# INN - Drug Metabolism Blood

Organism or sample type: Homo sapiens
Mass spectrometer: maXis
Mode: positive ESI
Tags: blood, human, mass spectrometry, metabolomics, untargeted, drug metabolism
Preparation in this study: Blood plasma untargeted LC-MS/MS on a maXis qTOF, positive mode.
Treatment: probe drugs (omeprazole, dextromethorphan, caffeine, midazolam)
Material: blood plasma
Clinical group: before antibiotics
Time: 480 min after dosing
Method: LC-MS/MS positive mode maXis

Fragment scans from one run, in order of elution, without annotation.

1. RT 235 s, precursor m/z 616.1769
	[146.0964,15]
	[161.1169,15]
	[245.9392,24]
	[393.9630,19]
	[449.8171,13]
	[454.8964,13]
	[498.1516,49]
	[540.0056,30]
	[541.9343,14]
	[556.0096,16]
	[556.1783,26]
	[557.1630,152]
	[558.0072,22]
	[558.1675,32]
	[574.2103,29]
	[582.0740,13]
	[582.2708,15]
	[595.8311,15]
	[601.4203,16]
	[613.8029,13]
	[614.1842,105]
	[616.1765,1000]

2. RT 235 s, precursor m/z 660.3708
	[89.0599,115]
	[135.1077,86]
	[147.0260,84]
	[165.0967,84]
	[235.1541,70]
	[243.1516,79]
	[334.8497,88]
	[339.2761,86]
	[340.2739,72]
	[355.2677,104]
	[384.2454,79]
	[413.1768,86]
	[448.3212,597]
	[464.3183,86]
	[466.3399,251]
	[484.3515,188]
	[557.1665,174]
	[576.0511,77]
	[582.8250,91]
	[615.1653,72]
	[616.1761,1000]
	[617.1811,394]

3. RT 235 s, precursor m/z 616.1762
	[126.0138,11]
	[191.1286,10]
	[282.1754,10]
	[313.9430,10]
	[351.9578,12]
	[431.2732,8]
	[484.7704,9]
	[496.1510,13]
	[497.1425,11]
	[498.1462,66]
	[499.1460,24]
	[511.1633,12]
	[529.0957,11]
	[537.1470,9]
	[555.1657,10]
	[556.1740,13]
	[557.1616,165]
	[558.1703,83]
	[559.1771,16]
	[571.6837,9]
	[614.1801,65]
	[616.1765,1000]

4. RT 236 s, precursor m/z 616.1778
	[103.0767,19]
	[133.0817,10]
	[193.0513,13]
	[229.1207,11]
	[250.9051,13]
	[253.2010,12]
	[269.9359,13]
	[272.9435,10]
	[289.9554,15]
	[455.9848,11]
	[475.9861,10]
	[496.1526,21]
	[498.1488,86]
	[499.1529,43]
	[501.1739,11]
	[540.0060,10]
	[555.1631,13]
	[557.1651,231]
	[558.0082,14]
	[558.1665,86]
	[614.1716,74]
	[616.1766,1000]

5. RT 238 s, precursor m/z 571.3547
	[81.0685,95]
	[89.0586,66]
	[99.0759,88]
	[103.0761,66]
	[105.0748,143]
	[128.9627,57]
	[133.0782,73]
	[173.0996,104]
	[177.1125,54]
	[199.0235,59]
	[231.1395,73]
	[255.8936,54]
	[322.9847,66]
	[377.3062,68]
	[379.1489,63]
	[391.2191,75]
	[449.2577,75]
	[527.1322,75]
	[557.3021,122]
	[568.3388,154]
	[569.2189,59]
	[571.3543,1000]

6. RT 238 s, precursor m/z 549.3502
	[87.0816,58]
	[117.0928,58]
	[146.0627,51]
	[216.1033,59]
	[220.9285,51]
	[249.8920,54]
	[252.1385,58]
	[337.3155,63]
	[452.1540,66]
	[470.1760,105]
	[484.2113,54]
	[487.0526,56]
	[492.9812,54]
	[502.8496,51]
	[505.2843,61]
	[511.2041,59]
	[514.1783,49]
	[531.1949,59]
	[541.8220,49]
	[546.2693,61]
	[546.8392,53]
	[549.3446,1000]

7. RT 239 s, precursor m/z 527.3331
	[89.0358,77]
	[123.0943,140]
	[133.0863,110]
	[138.0959,95]
	[141.0827,97]
	[148.1037,95]
	[205.1404,65]
	[299.1848,65]
	[307.2234,117]
	[349.2430,83]
	[351.0346,72]
	[382.8061,65]
	[406.8475,70]
	[408.7544,88]
	[414.3065,61]
	[415.0411,90]
	[473.6966,59]
	[493.2855,59]
	[494.3053,79]
	[524.2391,65]
	[525.2786,236]
	[527.3287,1000]

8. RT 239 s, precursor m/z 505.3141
	[87.0785,236]
	[89.0615,260]
	[115.0771,173]
	[133.0889,299]
	[200.0725,315]
	[254.9091,331]
	[258.9425,165]
	[298.1449,331]
	[329.2401,291]
	[345.0714,260]
	[351.8784,165]
	[393.2429,181]
	[419.1423,441]
	[433.8537,134]
	[445.3357,260]
	[446.9853,276]
	[447.2356,236]
	[452.2741,291]
	[482.1591,165]
	[487.1916,205]
	[505.3142,1000]

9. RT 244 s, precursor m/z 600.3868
	[89.0607,104]
	[119.1015,113]
	[147.1075,239]
	[177.1151,116]
	[233.9682,110]
	[288.2450,126]
	[299.1368,148]
	[304.1752,126]
	[311.1337,104]
	[326.8089,107]
	[451.4186,123]
	[469.2741,157]
	[473.9632,123]
	[507.7379,154]
	[524.1218,138]
	[530.3038,110]
	[540.8808,104]
	[561.9133,129]
	[563.2122,107]
	[573.0360,129]
	[586.3275,123]
	[600.3781,1000]

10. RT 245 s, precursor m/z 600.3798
	[89.0597,68]
	[103.0760,106]
	[107.0717,61]
	[121.1031,84]
	[133.0899,64]
	[137.1285,52]
	[147.0983,72]
	[191.1377,59]
	[208.1080,70]
	[223.1491,61]
	[299.1380,48]
	[324.1371,54]
	[410.8735,55]
	[435.2698,54]
	[436.7050,50]
	[438.7689,61]
	[444.1931,97]
	[541.1534,50]
	[558.6091,52]
	[563.5631,52]
	[584.2079,50]
	[600.3765,1000]

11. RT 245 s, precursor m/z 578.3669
	[87.0799,112]
	[89.0596,132]
	[133.0846,145]
	[144.0785,66]
	[147.0889,68]
	[161.1187,74]
	[191.1332,145]
	[197.0168,76]
	[216.1353,70]
	[243.1502,64]
	[264.1790,60]
	[306.1829,116]
	[316.9214,99]
	[339.2069,76]
	[354.2338,68]
	[371.9394,60]
	[400.3464,66]
	[426.8473,62]
	[464.3140,56]
	[474.9142,78]
	[553.2280,83]
	[578.3656,1000]

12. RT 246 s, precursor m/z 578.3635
	[89.0587,75]
	[103.0732,55]
	[133.0894,71]
	[178.0791,85]
	[195.1149,67]
	[200.1197,67]
	[205.1470,59]
	[227.1476,101]
	[238.1466,79]
	[245.1541,99]
	[279.2284,83]
	[336.1798,65]
	[378.2463,69]
	[399.0876,67]
	[527.0172,67]
	[528.4976,69]
	[549.3843,73]
	[564.9508,67]
	[575.0322,57]
	[575.3622,168]
	[575.8508,59]
	[578.3640,1000]

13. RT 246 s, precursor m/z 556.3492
	[89.0597,96]
	[103.0778,201]
	[140.0637,94]
	[147.1033,113]
	[165.0993,91]
	[172.1187,107]
	[177.1109,146]
	[180.9210,141]
	[187.1128,91]
	[201.1149,102]
	[206.1506,105]
	[242.1585,83]
	[259.1352,83]
	[263.1673,85]
	[377.1985,116]
	[438.9890,83]
	[478.2711,99]
	[485.7932,80]
	[523.5386,94]
	[541.2877,110]
	[553.2079,91]
	[556.3532,1000]

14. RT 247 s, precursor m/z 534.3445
	[89.0604,82]
	[117.0914,70]
	[133.0850,72]
	[147.0987,61]
	[161.0812,82]
	[231.0710,76]
	[241.1527,78]
	[304.3140,82]
	[307.7356,68]
	[367.9777,70]
	[373.0469,70]
	[435.9710,94]
	[445.0070,57]
	[451.1111,90]
	[468.9709,59]
	[489.2071,59]
	[492.1666,86]
	[495.1949,57]
	[497.3146,76]
	[509.2720,76]
	[513.2981,59]
	[534.3406,1000]

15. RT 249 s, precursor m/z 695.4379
	[89.0607,75]
	[146.0884,75]
	[161.1192,101]
	[177.1184,67]
	[177.9536,63]
	[219.1603,65]
	[284.9076,73]
	[287.1762,77]
	[435.2997,79]
	[491.7034,63]
	[497.0350,61]
	[510.1784,81]
	[539.5153,109]
	[542.9152,67]
	[572.1998,75]
	[598.6572,95]
	[617.0886,69]
	[623.0344,71]
	[626.8330,69]
	[628.9474,91]
	[634.0126,75]
	[695.4370,1000]

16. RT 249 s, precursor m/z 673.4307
	[89.0573,165]
	[103.0793,122]
	[129.0894,110]
	[133.0880,95]
	[236.8961,92]
	[237.1517,101]
	[242.1607,119]
	[311.1970,138]
	[355.2192,116]
	[376.3962,101]
	[380.8157,92]
	[474.2036,95]
	[504.0308,101]
	[514.2816,104]
	[560.2955,125]
	[598.7050,101]
	[637.3890,101]
	[638.3904,110]
	[670.4046,119]
	[671.1979,104]
	[671.3369,171]
	[673.4238,1000]

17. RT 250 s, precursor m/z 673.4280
	[80.0536,115]
	[117.0541,138]
	[132.1047,131]
	[159.0824,96]
	[161.1177,138]
	[191.1768,135]
	[195.1214,99]
	[217.1462,141]
	[222.1379,125]
	[259.1512,103]
	[279.0791,106]
	[358.1868,112]
	[379.8166,115]
	[406.7587,103]
	[451.2760,125]
	[470.2011,112]
	[482.8142,99]
	[517.4803,115]
	[591.3528,122]
	[651.3888,119]
	[671.3878,240]
	[673.4237,1000]

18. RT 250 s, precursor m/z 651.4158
	[133.0881,937]
	[165.1024,516]
	[177.1630,516]
	[189.1635,1000]
	[218.1481,641]
	[231.1402,750]
	[253.0645,781]
	[273.2110,469]
	[274.1778,578]
	[282.1806,516]
	[291.0275,578]
	[307.2500,625]
	[330.8506,437]
	[397.1841,484]
	[401.8641,500]
	[427.3591,484]
	[452.4346,641]
	[462.2461,516]
	[473.3654,516]
	[634.8793,875]
	[647.7015,453]
	[647.8586,797]

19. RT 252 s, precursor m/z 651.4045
	[147.1033,93]
	[155.0982,91]
	[162.1084,98]
	[189.1533,98]
	[219.1684,79]
	[227.1591,91]
	[263.1957,81]
	[299.1507,153]
	[332.0787,72]
	[336.1660,79]
	[345.1478,72]
	[353.2269,72]
	[372.3139,72]
	[396.9267,91]
	[426.3557,72]
	[478.2675,72]
	[490.6754,76]
	[532.2109,79]
	[564.1981,95]
	[594.4261,76]
	[615.3840,88]
	[651.4105,1000]

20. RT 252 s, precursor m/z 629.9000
	[89.0577,232]
	[133.0926,114]
	[147.1008,118]
	[191.1265,148]
	[232.1295,128]
	[311.2181,168]
	[321.2407,108]
	[378.0448,91]
	[409.3231,98]
	[410.2922,118]
	[466.2396,108]
	[471.1439,165]
	[482.9323,94]
	[544.5673,104]
	[547.1435,138]
	[555.2039,101]
	[566.5800,108]
	[581.3193,111]
	[625.5855,94]
	[626.8744,141]
	[628.3917,172]
	[629.8958,1000]

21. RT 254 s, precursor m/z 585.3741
	[103.0770,99]
	[228.9819,99]
	[297.1243,165]
	[299.1310,165]
	[300.1404,165]
	[333.1104,131]
	[350.9434,88]
	[359.7637,91]
	[365.2541,85]
	[420.8538,111]
	[424.9054,91]
	[431.2014,116]
	[434.9577,122]
	[441.3069,122]
	[479.1881,122]
	[526.7877,94]
	[565.3067,88]
	[582.3595,125]
	[582.4595,134]
	[583.2541,168]
	[583.2767,190]
	[585.3748,1000]

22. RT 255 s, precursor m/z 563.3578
	[89.0619,75]
	[103.0753,82]
	[141.0170,91]
	[145.0927,102]
	[176.1250,91]
	[185.1184,88]
	[191.1228,77]
	[203.9087,84]
	[265.1718,84]
	[270.0566,77]
	[321.1334,75]
	[339.1702,82]
	[348.9586,82]
	[426.1576,75]
	[428.1007,75]
	[473.1903,116]
	[508.7751,75]
	[513.1393,77]
	[525.1946,82]
	[528.2170,93]
	[561.0568,84]
	[563.3580,1000]

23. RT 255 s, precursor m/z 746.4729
	[137.0014,169]
	[177.1177,169]
	[199.0900,175]
	[240.1363,169]
	[385.1023,224]
	[420.7242,191]
	[461.1982,153]
	[462.2639,202]
	[526.2818,191]
	[530.6949,164]
	[552.2917,186]
	[562.0735,153]
	[563.0367,175]
	[617.3915,169]
	[636.4236,164]
	[656.7153,153]
	[665.2702,208]
	[672.2579,175]
	[681.9915,219]
	[700.0088,169]
	[742.7209,191]
	[746.4662,1000]

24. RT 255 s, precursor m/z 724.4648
	[89.0603,201]
	[131.0691,103]
	[133.0870,103]
	[143.1038,118]
	[147.1035,106]
	[148.1074,97]
	[172.1133,147]
	[179.1197,97]
	[187.1136,130]
	[200.9906,97]
	[206.1423,127]
	[255.9404,130]
	[375.0596,94]
	[514.0886,136]
	[556.2176,100]
	[566.2111,127]
	[567.8890,100]
	[648.4092,109]
	[668.9607,94]
	[676.0273,115]
	[721.4779,97]
	[724.4610,1000]

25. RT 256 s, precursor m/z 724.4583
	[86.0986,142]
	[90.9782,113]
	[101.0968,82]
	[129.0941,82]
	[220.1506,90]
	[242.0727,87]
	[242.1650,90]
	[295.2154,77]
	[342.7294,84]
	[362.8737,87]
	[400.1532,84]
	[527.2537,87]
	[554.8219,84]
	[560.9608,113]
	[590.6997,79]
	[600.9407,82]
	[621.0342,79]
	[657.9330,108]
	[665.2500,119]
	[671.8472,119]
	[721.9946,100]
	[724.4526,1000]

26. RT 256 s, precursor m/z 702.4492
	[103.0789,94]
	[124.0838,102]
	[133.0833,113]
	[147.1041,102]
	[177.1149,110]
	[192.1387,116]
	[238.1463,88]
	[267.1686,108]
	[307.2033,91]
	[347.2233,110]
	[376.2496,91]
	[475.0090,102]
	[482.0817,130]
	[525.7256,102]
	[527.2852,97]
	[584.3542,97]
	[585.1520,99]
	[620.1960,94]
	[623.0369,91]
	[644.0066,815]
	[663.2635,91]
	[702.4415,1000]

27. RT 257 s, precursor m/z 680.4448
	[198.1336,902]
	[234.1653,568]
	[263.2225,647]
	[278.8067,863]
	[282.1407,568]
	[283.1854,686]
	[327.0110,608]
	[350.0936,568]
	[372.9602,725]
	[374.8991,882]
	[381.2301,588]
	[448.0919,588]
	[451.8954,686]
	[481.3411,764]
	[489.2806,647]
	[501.3036,784]
	[502.2494,686]
	[586.7835,725]
	[627.6574,686]
	[633.2910,588]
	[634.9166,588]
	[678.6160,1000]

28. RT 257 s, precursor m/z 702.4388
	[87.0456,128]
	[87.0783,131]
	[112.0870,122]
	[133.0861,117]
	[158.0898,106]
	[177.1117,153]
	[227.0509,108]
	[266.1583,133]
	[352.1616,100]
	[353.3572,103]
	[361.1919,92]
	[519.1586,89]
	[526.1005,111]
	[538.3876,92]
	[550.9663,92]
	[572.1398,89]
	[587.8854,111]
	[644.0077,425]
	[671.5068,94]
	[677.3795,89]
	[699.9209,117]
	[702.4443,1000]

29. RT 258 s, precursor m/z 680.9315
	[133.0856,70]
	[146.1061,113]
	[185.0871,89]
	[199.0215,97]
	[212.1543,94]
	[268.0960,81]
	[346.0125,94]
	[364.6519,99]
	[485.7467,89]
	[493.2426,75]
	[494.7948,73]
	[546.8088,73]
	[552.7245,75]
	[563.2845,99]
	[591.0793,110]
	[596.2090,73]
	[617.3727,86]
	[619.0722,97]
	[631.9133,102]
	[638.1201,91]
	[651.3963,108]
	[680.9368,1000]

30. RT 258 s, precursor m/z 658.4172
	[89.0595,71]
	[178.9865,50]
	[209.0743,57]
	[219.1581,46]
	[227.1273,50]
	[263.2721,48]
	[287.0469,71]
	[314.7680,69]
	[464.3342,46]
	[474.9576,53]
	[496.1512,89]
	[555.8571,66]
	[575.2277,80]
	[614.1739,50]
	[616.1938,55]
	[620.2058,53]
	[634.1833,68]
	[636.9743,57]
	[639.3484,68]
	[653.3644,91]
	[654.8839,76]
	[658.4187,1000]

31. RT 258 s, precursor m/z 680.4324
	[172.1213,160]
	[178.1160,121]
	[191.1275,118]
	[192.1478,98]
	[202.1204,134]
	[230.2438,98]
	[257.9951,170]
	[279.9677,98]
	[323.2104,114]
	[363.1647,124]
	[395.2058,98]
	[423.2868,121]
	[433.1744,105]
	[456.2707,111]
	[509.6649,108]
	[542.6721,114]
	[609.3882,105]
	[619.9971,111]
	[623.3410,114]
	[675.2108,105]
	[677.3554,105]
	[680.4334,1000]

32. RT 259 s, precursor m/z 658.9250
	[101.0581,111]
	[185.1218,136]
	[198.1367,143]
	[199.1003,118]
	[206.8753,143]
	[223.1332,125]
	[245.1767,125]
	[252.1685,139]
	[365.2493,146]
	[368.1896,111]
	[385.1715,132]
	[497.1870,118]
	[525.2368,105]
	[526.2200,118]
	[530.1482,115]
	[540.5333,115]
	[601.9811,105]
	[609.6998,105]
	[621.0078,118]
	[636.3488,108]
	[655.9463,122]
	[658.9197,1000]

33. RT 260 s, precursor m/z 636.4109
	[83.0228,93]
	[128.9524,93]
	[140.0697,100]
	[143.1091,78]
	[272.8071,88]
	[300.0178,80]
	[319.2259,75]
	[365.1404,95]
	[404.0877,93]
	[491.0768,80]
	[501.2028,93]
	[501.7276,85]
	[535.2136,83]
	[537.1368,75]
	[549.1520,83]
	[551.7027,85]
	[575.1490,75]
	[617.2828,80]
	[618.3951,105]
	[621.3201,90]
	[627.4023,105]
	[636.4062,1000]

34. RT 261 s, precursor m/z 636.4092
	[115.1138,104]
	[147.1040,81]
	[203.1835,87]
	[249.0367,94]
	[257.1358,81]
	[326.8781,107]
	[332.1995,165]
	[351.2264,94]
	[433.2738,100]
	[447.0786,84]
	[447.4047,120]
	[487.1440,94]
	[503.7382,84]
	[544.9041,81]
	[549.2522,126]
	[550.2549,81]
	[573.7249,81]
	[577.2678,133]
	[605.8877,123]
	[634.3176,97]
	[634.4474,84]
	[636.4016,1000]

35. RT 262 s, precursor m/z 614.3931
	[123.1216,146]
	[147.1015,174]
	[237.0789,90]
	[282.1559,92]
	[299.1387,168]
	[300.2039,92]
	[337.2252,204]
	[419.3547,157]
	[444.3050,92]
	[446.9352,87]
	[477.1018,92]
	[502.6762,90]
	[526.9400,90]
	[547.7526,104]
	[568.6840,106]
	[573.2639,120]
	[579.2144,115]
	[580.0272,98]
	[599.2460,162]
	[599.3011,92]
	[600.2409,92]
	[614.3911,1000]

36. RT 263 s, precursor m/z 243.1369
	[160.9547,67]
	[187.9736,67]
	[222.0790,156]
	[238.9193,70]
	[243.1387,1000]

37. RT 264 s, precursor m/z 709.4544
	[101.0944,147]
	[134.0880,140]
	[143.1083,165]
	[147.1011,176]
	[176.1359,144]
	[179.1055,165]
	[194.1227,97]
	[250.1683,90]
	[325.0201,90]
	[367.3023,90]
	[417.2175,144]
	[436.8858,90]
	[490.2949,93]
	[558.6913,129]
	[574.6179,101]
	[615.7686,137]
	[633.0053,108]
	[672.7424,126]
	[680.4213,137]
	[707.4507,216]
	[707.9194,93]
	[709.4529,1000]

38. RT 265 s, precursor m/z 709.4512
	[87.0545,131]
	[103.0415,97]
	[117.0903,94]
	[138.9059,89]
	[145.1215,118]
	[175.1287,126]
	[220.1616,108]
	[260.1590,94]
	[413.1913,92]
	[474.3008,87]
	[524.0446,84]
	[524.2849,84]
	[527.8184,87]
	[538.2421,87]
	[552.9197,92]
	[562.9638,81]
	[567.0472,100]
	[578.8109,92]
	[622.0388,92]
	[640.6188,94]
	[671.3625,94]
	[709.4540,1000]

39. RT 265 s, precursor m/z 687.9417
	[86.0933,124]
	[89.0539,112]
	[101.0975,97]
	[131.9761,120]
	[134.0921,151]
	[147.1005,190]
	[254.1479,213]
	[307.2145,159]
	[401.7805,128]
	[407.0576,140]
	[459.8086,109]
	[482.3396,147]
	[482.7986,143]
	[493.3195,105]
	[509.4369,116]
	[563.3477,97]
	[611.3937,112]
	[616.4037,143]
	[641.9526,109]
	[651.4036,97]
	[684.9939,167]
	[687.9354,1000]

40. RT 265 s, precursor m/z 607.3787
	[115.0988,111]
	[133.0767,98]
	[147.1024,130]
	[165.0996,184]
	[178.1093,238]
	[204.1789,133]
	[268.1727,130]
	[291.1904,108]
	[318.2233,117]
	[337.2437,111]
	[339.0296,114]
	[352.7557,111]
	[369.2518,98]
	[438.1232,108]
	[480.6796,111]
	[486.1588,102]
	[514.6115,121]
	[558.6729,98]
	[568.3266,102]
	[603.8460,149]
	[605.3953,105]
	[607.3797,1000]

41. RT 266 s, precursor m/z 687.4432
	[85.0610,117]
	[103.0742,151]
	[126.0545,111]
	[188.1024,84]
	[243.8461,121]
	[316.7681,208]
	[354.2870,111]
	[358.9804,87]
	[375.1226,101]
	[391.2227,128]
	[444.7665,97]
	[542.2106,134]
	[552.2368,97]
	[560.2891,131]
	[575.7243,87]
	[603.0056,94]
	[632.3318,87]
	[641.0461,111]
	[656.9915,117]
	[684.9742,171]
	[685.7489,131]
	[687.4395,1000]

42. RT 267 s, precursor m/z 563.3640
	[87.0440,818]
	[103.0743,491]
	[161.1158,800]
	[211.0183,600]
	[250.0819,600]
	[253.1829,509]
	[262.9158,582]
	[268.9131,545]
	[293.1904,545]
	[310.2980,636]
	[350.9657,491]
	[365.1964,564]
	[390.8638,527]
	[391.3183,545]
	[449.2666,636]
	[471.7426,782]
	[474.1443,564]
	[497.0898,564]
	[497.3216,673]
	[529.7865,618]
	[544.3344,1000]
	[545.3339,836]

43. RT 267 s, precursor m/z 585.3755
	[114.9605,99]
	[115.0760,195]
	[135.1258,109]
	[174.1221,139]
	[191.1315,123]
	[210.1115,88]
	[291.1915,109]
	[292.1029,77]
	[297.1279,155]
	[299.1412,101]
	[306.1426,101]
	[381.8651,85]
	[384.2625,96]
	[391.1207,85]
	[415.2574,109]
	[476.6958,104]
	[495.8489,85]
	[509.1942,80]
	[547.3369,128]
	[583.2479,472]
	[583.6993,104]
	[585.3683,1000]

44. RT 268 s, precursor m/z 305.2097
	[92.0548,69]
	[160.0018,56]
	[177.1249,56]
	[242.8338,46]
	[243.1330,65]
	[265.2270,63]
	[302.9009,52]
	[305.2092,1000]

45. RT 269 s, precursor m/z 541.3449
	[81.0286,219]
	[83.0502,115]
	[84.0922,82]
	[85.0655,91]
	[89.0599,115]
	[159.1390,94]
	[191.1306,106]
	[201.1297,100]
	[233.1301,97]
	[250.1541,91]
	[278.1838,109]
	[282.1732,82]
	[291.8804,109]
	[301.1090,115]
	[321.8280,112]
	[448.8328,100]
	[471.1226,115]
	[481.0132,122]
	[515.7039,94]
	[523.3227,97]
	[539.3282,125]
	[541.3511,1000]

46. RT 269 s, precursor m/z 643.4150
	[89.0596,177]
	[103.0766,342]
	[128.9532,196]
	[131.0856,209]
	[147.1019,234]
	[176.1224,449]
	[310.1846,323]
	[330.8395,215]
	[335.2519,240]
	[346.0136,260]
	[387.2864,177]
	[401.2646,203]
	[459.1430,234]
	[461.9889,196]
	[463.2120,196]
	[481.2308,443]
	[491.1226,234]
	[534.5361,190]
	[539.7230,184]
	[622.3564,310]
	[629.8819,240]
	[643.4149,1000]

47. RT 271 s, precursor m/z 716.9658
	[103.0766,168]
	[159.9643,195]
	[161.1246,205]
	[201.1172,179]
	[205.1494,158]
	[221.1349,142]
	[247.2500,158]
	[254.9636,163]
	[307.1996,189]
	[479.0962,168]
	[524.3459,137]
	[584.8373,163]
	[590.9646,132]
	[593.6956,137]
	[621.8318,137]
	[670.2343,153]
	[686.4542,147]
	[705.9010,269]
	[713.9695,184]
	[714.1082,221]
	[714.5007,147]
	[716.9577,1000]

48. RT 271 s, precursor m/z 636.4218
	[89.0641,834]
	[101.0982,485]
	[147.1104,667]
	[186.1307,591]
	[203.1856,485]
	[276.1599,606]
	[280.8954,530]
	[325.2083,606]
	[366.9395,470]
	[376.3729,697]
	[379.2221,530]
	[448.2675,470]
	[491.9579,455]
	[535.9993,500]
	[553.2424,985]
	[558.0903,1000]
	[562.1250,455]
	[578.0207,742]
	[579.6091,561]
	[612.6930,667]
	[626.3604,561]
	[633.9310,470]

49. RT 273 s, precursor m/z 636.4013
	[83.0224,91]
	[133.0935,133]
	[147.9162,79]
	[165.1144,81]
	[198.9066,72]
	[203.1641,96]
	[229.1437,104]
	[245.1589,91]
	[283.8431,116]
	[286.1907,91]
	[288.1778,81]
	[316.8912,77]
	[381.2697,114]
	[396.8309,72]
	[462.2783,89]
	[467.2739,89]
	[474.1978,74]
	[532.0170,86]
	[535.6738,79]
	[615.2869,99]
	[620.3802,81]
	[636.4034,1000]

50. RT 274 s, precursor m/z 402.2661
	[115.9617,42]
	[119.9587,60]
	[158.0995,133]
	[163.1504,65]
	[172.1109,45]
	[207.9501,67]
	[255.0250,52]
	[283.2410,45]
	[284.2640,104]
	[287.2231,42]
	[288.1977,59]
	[300.1944,59]
	[316.9860,60]
	[334.9970,59]
	[339.8128,55]
	[342.8964,62]
	[356.2628,235]
	[365.3107,77]
	[368.9900,70]
	[379.1373,65]
	[400.3661,52]
	[402.2633,1000]

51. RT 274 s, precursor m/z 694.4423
	[165.1008,212]
	[198.1368,176]
	[205.1532,271]
	[223.0299,103]
	[262.9367,106]
	[268.1399,99]
	[306.9970,96]
	[316.1635,132]
	[321.7167,139]
	[373.2303,96]
	[403.8902,99]
	[515.4097,122]
	[516.0597,119]
	[518.3705,146]
	[540.1333,103]
	[564.6819,139]
	[577.6268,146]
	[657.4289,166]
	[658.5037,103]
	[689.9069,126]
	[691.9561,119]
	[694.4470,1000]

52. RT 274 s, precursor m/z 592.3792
	[89.0592,211]
	[133.0859,249]
	[147.1048,157]
	[176.1209,125]
	[180.1034,128]
	[184.0777,95]
	[273.1623,140]
	[293.2029,92]
	[301.1574,184]
	[306.1986,95]
	[312.2456,104]
	[317.2535,119]
	[343.1539,116]
	[354.9447,110]
	[358.8736,145]
	[393.2762,98]
	[429.1235,95]
	[513.0576,113]
	[523.6718,95]
	[578.6997,142]
	[589.8766,104]
	[592.3824,1000]

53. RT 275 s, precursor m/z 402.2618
	[117.0550,100]
	[133.9682,81]
	[143.0022,97]
	[158.0959,125]
	[159.1066,144]
	[185.9089,75]
	[187.9811,134]
	[213.1476,106]
	[215.0889,72]
	[243.0652,81]
	[269.1418,103]
	[283.2559,103]
	[287.1899,159]
	[339.9890,103]
	[340.8657,78]
	[356.2557,316]
	[366.7343,125]
	[369.2799,94]
	[382.2922,84]
	[387.2656,78]
	[400.1908,97]
	[402.2658,1000]

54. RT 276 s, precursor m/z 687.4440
	[131.0660,95]
	[145.1228,166]
	[161.1197,142]
	[169.0840,115]
	[180.1035,127]
	[190.1400,121]
	[212.1293,98]
	[217.0185,104]
	[221.1322,98]
	[225.1017,169]
	[241.1031,107]
	[298.1750,101]
	[299.1361,559]
	[300.1459,163]
	[362.2806,98]
	[376.8850,98]
	[427.2948,124]
	[518.3253,101]
	[651.9144,109]
	[661.0367,98]
	[661.2706,145]
	[687.4404,1000]

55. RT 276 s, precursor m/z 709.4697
	[80.0598,375]
	[86.0963,414]
	[101.0958,317]
	[124.0855,462]
	[133.0847,336]
	[163.0357,327]
	[172.0856,423]
	[177.1129,1000]
	[191.1315,836]
	[203.1605,519]
	[213.1075,298]
	[221.1485,404]
	[238.9313,346]
	[307.2393,336]
	[397.1003,481]
	[432.7726,317]
	[581.4520,317]
	[689.9117,327]
	[706.4672,308]
	[706.9639,596]
	[707.4772,471]
	[707.9560,317]

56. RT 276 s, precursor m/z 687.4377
	[89.0578,70]
	[103.0752,70]
	[193.7809,98]
	[203.1606,81]
	[208.1605,64]
	[224.8474,77]
	[255.2294,70]
	[259.1743,75]
	[313.1236,66]
	[334.1636,90]
	[519.3217,77]
	[625.9819,73]
	[641.4681,64]
	[645.0762,70]
	[646.7443,68]
	[651.4554,70]
	[683.4107,96]
	[684.3531,145]
	[684.9686,122]
	[685.2059,102]
	[685.3847,66]
	[687.4385,1000]

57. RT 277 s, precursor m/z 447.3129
	[129.0569,48]
	[143.0125,46]
	[159.1170,51]
	[161.1363,69]
	[203.8844,53]
	[211.1516,59]
	[249.1517,48]
	[255.2104,480]
	[256.2108,125]
	[271.2025,86]
	[273.2208,752]
	[274.2299,155]
	[314.7609,46]
	[335.1855,54]
	[364.8066,55]
	[377.2161,58]
	[386.7827,68]
	[401.3150,73]
	[445.1784,90]
	[445.2498,48]
	[445.2993,51]
	[447.3108,1000]

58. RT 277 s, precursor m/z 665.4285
	[89.0588,553]
	[133.0825,937]
	[136.0353,937]
	[144.1074,830]
	[145.0910,511]
	[189.1555,660]
	[205.1591,575]
	[257.0729,745]
	[301.0656,575]
	[394.0193,617]
	[394.8343,745]
	[395.2549,553]
	[435.2442,575]
	[477.2274,660]
	[498.0508,532]
	[506.7037,553]
	[540.0110,553]
	[556.3495,745]
	[604.1426,532]
	[658.0082,1000]
	[662.9519,702]
	[663.4077,809]

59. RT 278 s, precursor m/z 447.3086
	[127.0410,91]
	[213.1591,91]
	[225.0385,86]
	[255.2091,575]
	[256.2122,113]
	[270.9518,84]
	[271.2091,79]
	[273.2223,1000]
	[274.2245,86]
	[297.1689,118]
	[307.1919,79]
	[392.3251,86]
	[394.3183,122]
	[402.3371,127]
	[412.8783,81]
	[415.2439,104]
	[425.5219,100]
	[426.9899,84]
	[429.2891,88]
	[430.3481,111]
	[445.3069,88]
	[447.3150,694]

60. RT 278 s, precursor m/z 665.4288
	[101.0604,116]
	[147.1034,100]
	[186.8239,87]
	[260.7552,76]
	[319.2391,84]
	[323.9990,84]
	[369.8909,97]
	[373.2189,84]
	[475.3036,97]
	[510.1736,113]
	[528.1959,87]
	[532.8571,95]
	[537.1431,82]
	[539.7124,79]
	[612.7117,79]
	[622.0386,208]
	[654.2006,111]
	[660.9238,97]
	[662.6581,129]
	[662.9410,89]
	[663.4543,97]
	[665.4219,1000]

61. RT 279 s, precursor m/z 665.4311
	[83.0227,69]
	[89.0632,69]
	[103.0758,73]
	[108.0926,83]
	[179.1180,83]
	[205.1317,73]
	[208.1369,90]
	[237.0851,73]
	[266.1700,100]
	[304.7048,81]
	[328.7356,73]
	[340.9067,69]
	[359.2953,77]
	[417.1393,67]
	[456.1973,79]
	[515.0493,73]
	[557.9787,71]
	[622.0201,126]
	[625.2930,94]
	[646.3028,77]
	[661.7461,79]
	[665.4308,1000]

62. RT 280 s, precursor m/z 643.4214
	[85.0654,48]
	[87.0491,50]
	[103.0752,78]
	[131.0728,48]
	[133.0806,47]
	[147.1078,73]
	[150.0538,53]
	[205.0029,57]
	[208.1352,54]
	[245.1639,54]
	[248.1572,60]
	[283.0139,60]
	[408.7565,75]
	[410.3163,54]
	[608.9774,48]
	[618.6715,48]
	[621.2338,51]
	[634.0580,48]
	[640.9235,68]
	[641.0578,60]
	[641.4067,122]
	[643.4148,1000]

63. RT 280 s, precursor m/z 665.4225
	[99.0839,132]
	[185.0988,79]
	[254.8913,79]
	[325.0049,102]
	[331.1718,96]
	[334.8339,172]
	[339.1729,126]
	[358.9316,108]
	[373.2223,91]
	[428.8432,120]
	[496.7144,85]
	[527.2795,82]
	[545.2639,117]
	[565.2695,94]
	[607.7939,146]
	[610.8351,85]
	[621.9730,114]
	[622.0236,146]
	[631.2264,102]
	[655.2261,88]
	[663.4427,96]
	[665.4288,1000]
